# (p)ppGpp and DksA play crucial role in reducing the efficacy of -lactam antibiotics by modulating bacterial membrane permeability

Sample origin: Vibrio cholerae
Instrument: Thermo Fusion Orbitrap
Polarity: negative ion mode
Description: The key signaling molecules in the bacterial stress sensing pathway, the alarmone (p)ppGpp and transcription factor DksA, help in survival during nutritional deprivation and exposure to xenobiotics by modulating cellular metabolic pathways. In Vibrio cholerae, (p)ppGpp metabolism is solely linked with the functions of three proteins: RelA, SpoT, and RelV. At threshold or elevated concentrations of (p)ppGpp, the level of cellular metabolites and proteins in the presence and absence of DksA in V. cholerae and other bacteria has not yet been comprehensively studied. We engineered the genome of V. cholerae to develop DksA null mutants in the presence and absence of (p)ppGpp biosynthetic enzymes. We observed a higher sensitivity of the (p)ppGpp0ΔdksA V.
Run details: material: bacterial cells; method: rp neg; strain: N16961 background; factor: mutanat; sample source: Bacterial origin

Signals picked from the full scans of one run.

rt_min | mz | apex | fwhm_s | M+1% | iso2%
12.61 | 376.9037 | 5.6e3 | 18 | - | -
12.61 | 91.2350 | 5.1e3 | 30 | - | -
12.61 | 460.8559 | 4.3e3 | 14 | - | -
12.61 | 143.9353 | 3.9e3 | 12 | - | -
12.61 | 186.9339 | 3.6e3 | 20 | - | -
12.61 | 150.9467 | 3.1e3 | 9 | - | -
12.64 | 101.0242 | 3.3e4 | 41 | - | -
12.64 | 537.9007 | 1.0e4 | 62 | - | -
12.64 | 90.9940 | 7.9e3 | 16 | - | -
12.64 | 409.0064 | 5.7e3 | 35 | - | -
12.64 | 408.8873 | 4.4e3 | 35 | - | -
12.64 | 306.9243 | 3.3e3 | 12 | - | -
12.64 | 461.8816 | 2.7e3 | 18 | - | -
12.67 | 114.9896 | 8.1e3 | 28 | - | -
12.67 | 76.9878 | 4.0e3 | 9 | - | -
12.67 | 112.9708 | 3.1e3 | 16 | - | -
12.67 | 255.2331 | 3.0e3 | 7 | - | -
12.70 | 134.8659 | 2.4e4 | 66 | - | -
12.70 | 222.9500 | 5.1e3 | 28 | - | -
12.70 | 486.9034 | 4.7e3 | 64 | - | -
12.70 | 237.9562 | 3.9e3 | 28 | - | -
12.70 | 169.0869 | 3.1e3 | 11 | - | -
12.70 | 144.9431 | 2.7e3 | 9 | - | -
12.73 | 242.9760 | 1.1e4 | 50 | - | -
12.73 | 254.9266 | 3.5e3 | 19 | - | -
12.73 | 392.8686 | 3.5e3 | 14 | - | -
12.73 | 118.9306 | 3.0e3 | 11 | - | -
12.73 | 136.9834 | 2.9e3 | 11 | - | -
12.76 | 270.9710 | 1.4e4 | 41 | - | -
12.76 | 164.9984 | 5.7e3 | 43 | - | -
12.76 | 283.2645 | 3.4e3 | 12 | - | -
12.76 | 163.9287 | 3.1e3 | 21 | - | -
12.79 | 91.0142 | 1.6e4 | 43 | - | -
12.79 | 320.9534 | 6.8e3 | 43 | - | -
12.79 | 155.0712 | 4.6e3 | 76 | - | -
12.82 | 420.2508 | 4.4e3 | 25 | - | -
12.82 | 410.9353 | 4.4e3 | 69 | - | -
12.82 | 388.9133 | 4.4e3 | 16 | - | -
12.82 | 152.9253 | 4.1e3 | 28 | - | -
12.82 | 76.0119 | 4.0e3 | 28 | - | -
12.85 | 202.9610 | 4.4e3 | 32 | - | -
12.85 | 112.0232 | 4.3e3 | 50 | - | -
12.85 | 146.0457 | 4.2e3 | 64 | - | -
12.85 | 111.0086 | 4.2e3 | 30 | - | -
12.85 | 158.0457 | 3.7e3 | 14 | - | -
12.85 | 158.9284 | 3.3e3 | 19 | - | -
12.85 | 314.9529 | 3.2e3 | 28 | - | -
12.88 | 192.9934 | 2.6e4 | 53 | - | -
12.88 | 136.8630 | 1.7e4 | 35 | - | -
12.88 | 238.9371 | 5.9e3 | 82 | - | -
12.88 | 135.0310 | 5.4e3 | 71 | - | -
12.88 | 201.1133 | 3.4e3 | 21 | - | -
12.91 | 596.1658 | 1.7e4 | 12 | - | -
12.91 | 286.9189 | 4.3e3 | 53 | - | -
12.91 | 578.8693 | 3.7e3 | 19 | - | -
12.91 | 367.9187 | 2.6e3 | 14 | - | -
12.94 | 112.9990 | 1.7e4 | 60 | - | -
12.94 | 364.8964 | 4.1e3 | 21 | - | -
12.94 | 292.9584 | 4.0e3 | 21 | - | -
12.94 | 125.0355 | 3.9e3 | 30 | - | -
12.94 | 327.8594 | 3.8e3 | 71 | - | -
12.94 | 525.1285 | 3.3e3 | 12 | - | -
12.97 | 143.1076 | 5.0e3 | 43 | - | -
12.97 | 363.8932 | 4.2e3 | 18 | - | -
12.97 | 193.9519 | 4.0e3 | 12 | - | -
12.97 | 365.8493 | 2.7e3 | 18 | - | -
12.97 | 361.8725 | 2.6e3 | 21 | - | -
12.97 | 92.0097 | 2.5e3 | 12 | - | -
13.00 | 90.9952 | 8.1e3 | 19 | - | -
13.00 | 177.0404 | 4.4e3 | 36 | - | -
13.00 | 209.9837 | 3.2e3 | 16 | - | -
13.00 | 320.9038 | 3.0e3 | 16 | - | -
13.00 | 150.9467 | 3.0e3 | 28 | - | -
13.00 | 158.8466 | 2.6e3 | 12 | - | -
13.03 | 174.8289 | 6.0e3 | 30 | - | -
13.03 | 383.0524 | 3.6e3 | 11 | - | -
13.03 | 482.8998 | 3.0e3 | 19 | - | -
13.03 | 306.9244 | 2.9e3 | 12 | - | -
13.06 | 164.8360 | 1.1e4 | 36 | - | -
13.06 | 201.8893 | 5.1e3 | 68 | - | -
13.06 | 561.5406 | 4.7e3 | 61 | - | -
13.09 | 203.8863 | 4.3e3 | 23 | - | -
13.09 | 598.8547 | 4.2e3 | 9 | - | -
13.09 | 185.1183 | 2.7e3 | 41 | - | -
13.12 | 171.8320 | 4.2e3 | 53 | - | -
13.12 | 280.9406 | 3.6e3 | 39 | - | -
13.12 | 222.9503 | 3.3e3 | 11 | - | -
13.12 | 250.1450 | 3.3e3 | 18 | - | -
13.15 | 90.9928 | 1.8e4 | 22 | - | -
13.15 | 208.9365 | 1.1e4 | 14 | - | -
13.15 | 179.0349 | 4.6e3 | 28 | - | -
13.15 | 234.9119 | 3.4e3 | 18 | - | -
13.15 | 307.8960 | 3.1e3 | 37 | - | -
13.15 | 145.9496 | 2.5e3 | 18 | - | -
13.18 | 91.0139 | 1.8e4 | 16 | - | -
13.18 | 565.0483 | 5.0e3 | 18 | - | -
13.18 | 392.9302 | 4.6e3 | 37 | - | -
13.18 | 617.2249 | 3.3e3 | 36 | - | -
13.18 | 229.9373 | 2.7e3 | 11 | - | -
13.21 | 196.9439 | 1.4e4 | 60 | - | -
13.21 | 453.8677 | 2.6e3 | 16 | - | -
13.23 | 91.0144 | 1.5e4 | 23 | - | -
13.23 | 406.9035 | 5.4e3 | 18 | - | -
13.23 | 221.9029 | 4.0e3 | 23 | - | -
13.23 | 403.8787 | 3.7e3 | 36 | - | -
13.26 | 200.9653 | 4.6e3 | 34 | - | -
13.26 | 91.2347 | 4.5e3 | 11 | - | -
13.26 | 338.9164 | 3.3e3 | 30 | - | -
13.26 | 164.0352 | 3.2e3 | 25 | - | -
13.26 | 277.0119 | 3.2e3 | 25 | - | -
13.26 | 222.9846 | 2.4e3 | 14 | - | -
13.30 | 326.9036 | 3.7e4 | 7 | - | -
13.30 | 180.8996 | 3.5e4 | 7 | - | -
13.30 | 134.0471 | 3.1e4 | 84 | - | -
13.30 | 197.8898 | 2.8e4 | 7 | - | -
13.30 | 216.8771 | 2.1e4 | 7 | - | -
13.30 | 170.8708 | 2.0e4 | 13 | - | -
13.30 | 102.9486 | 2.0e4 | 9 | - | -
13.30 | 112.9991 | 1.8e4 | 11 | - | -
13.30 | 136.8630 | 1.6e4 | 29 | - | -
13.30 | 307.8562 | 1.4e4 | 7 | - | -
13.30 | 172.8678 | 1.4e4 | 11 | - | -
13.30 | 141.8680 | 1.3e4 | 9 | - | -
13.30 | 136.9097 | 1.3e4 | 7 | - | -
13.30 | 185.8657 | 1.2e4 | 11 | - | -
13.30 | 188.9331 | 1.2e4 | 7 | - | -
13.30 | 163.9287 | 1.2e4 | 13 | - | -
13.30 | 182.8967 | 9.5e3 | 11 | - | -
13.30 | 278.9027 | 8.3e3 | 9 | - | -
13.30 | 199.8868 | 8.3e3 | 20 | - | -
13.30 | 316.8747 | 8.1e3 | 22 | - | -
13.30 | 143.8650 | 5.8e3 | 50 | - | -
13.30 | 456.8617 | 4.8e3 | 22 | - | -
13.30 | 255.2331 | 3.9e3 | 22 | - | -
13.30 | 249.9051 | 2.8e3 | 27 | - | -
13.33 | 186.9340 | 4.4e3 | 27 | - | -
13.33 | 126.0195 | 3.4e3 | 41 | - | -
13.33 | 152.9253 | 3.3e3 | 18 | - | -
13.33 | 354.9456 | 2.9e3 | 16 | - | -
13.33 | 85.0293 | 2.7e3 | 22 | - | -
13.39 | 90.9952 | 1.2e4 | 34 | - | -
13.39 | 596.6669 | 5.7e3 | 66 | - | -
13.39 | 382.9404 | 5.4e3 | 66 | - | -
13.39 | 318.9297 | 5.1e3 | 48 | - | -
13.39 | 395.8648 | 4.0e3 | 60 | - | -
13.39 | 244.9856 | 4.0e3 | 53 | - | -
13.39 | 157.8629 | 3.3e3 | 7 | - | -
13.39 | 137.8988 | 2.5e3 | 16 | - | -
13.42 | 306.9242 | 2.6e3 | 7 | - | -
13.45 | 208.9366 | 1.0e4 | 21 | - | -
13.45 | 204.9934 | 4.9e3 | 60 | - | -
13.45 | 214.9534 | 4.6e3 | 14 | - | -
13.45 | 167.9729 | 3.8e3 | 37 | - | -
13.45 | 147.9700 | 3.2e3 | 9 | - | -
13.48 | 91.2349 | 5.4e3 | 18 | - | -
13.48 | 435.8573 | 5.4e3 | 12 | - | -
13.48 | 124.0402 | 5.3e3 | 68 | - | -
13.48 | 440.8891 | 3.7e3 | 11 | - | -
13.48 | 381.9258 | 3.2e3 | 9 | - | -
13.48 | 420.8414 | 3.0e3 | 18 | - | -
13.48 | 401.8528 | 3.0e3 | 18 | - | -
13.48 | 95.0249 | 2.7e3 | 28 | - | -
13.51 | 115.0147 | 5.4e3 | 52 | - | -
13.51 | 112.0232 | 3.9e3 | 11 | - | -
13.51 | 307.8959 | 3.8e3 | 25 | - | -
13.51 | 232.8587 | 3.3e3 | 30 | - | -
13.53 | 112.9990 | 1.8e4 | 14 | - | -
13.53 | 159.9862 | 4.0e3 | 34 | - | -
13.53 | 142.9750 | 3.8e3 | 73 | - | -
13.56 | 106.9928 | 5.3e3 | 59 | - | -
13.56 | 344.9115 | 3.8e3 | 18 | - | -
13.56 | 140.0352 | 3.1e3 | 73 | - | -
13.56 | 156.8947 | 2.7e3 | 18 | - | -
13.56 | 172.0978 | 2.6e3 | 16 | - | -
13.56 | 417.8999 | 2.5e3 | 9 | - | -
13.59 | 136.8630 | 1.1e4 | 18 | - | -
13.59 | 605.8876 | 3.6e3 | 11 | - | -
13.62 | 482.8997 | 4.8e3 | 19 | - | -
13.62 | 112.0038 | 4.1e3 | 16 | - | -
13.62 | 237.9078 | 3.4e3 | 14 | - | -
13.62 | 420.8689 | 2.5e3 | 16 | - | -
13.71 | 243.9471 | 3.8e3 | 12 | - | -
13.71 | 92.0097 | 3.1e3 | 14 | - | -
13.71 | 130.9574 | 3.1e3 | 12 | - | -
13.71 | 162.9398 | 2.6e3 | 12 | - | -
13.74 | 135.0310 | 4.1e3 | 28 | - | -
13.74 | 222.9846 | 3.1e3 | 14 | - | -
13.74 | 385.8802 | 2.9e3 | 9 | - | -
13.74 | 263.8558 | 2.5e3 | 16 | - | -
13.80 | 354.9455 | 3.0e3 | 11 | - | -
13.83 | 535.5857 | 2.9e3 | 16 | - | -
13.86 | 169.0870 | 3.6e3 | 53 | - | -
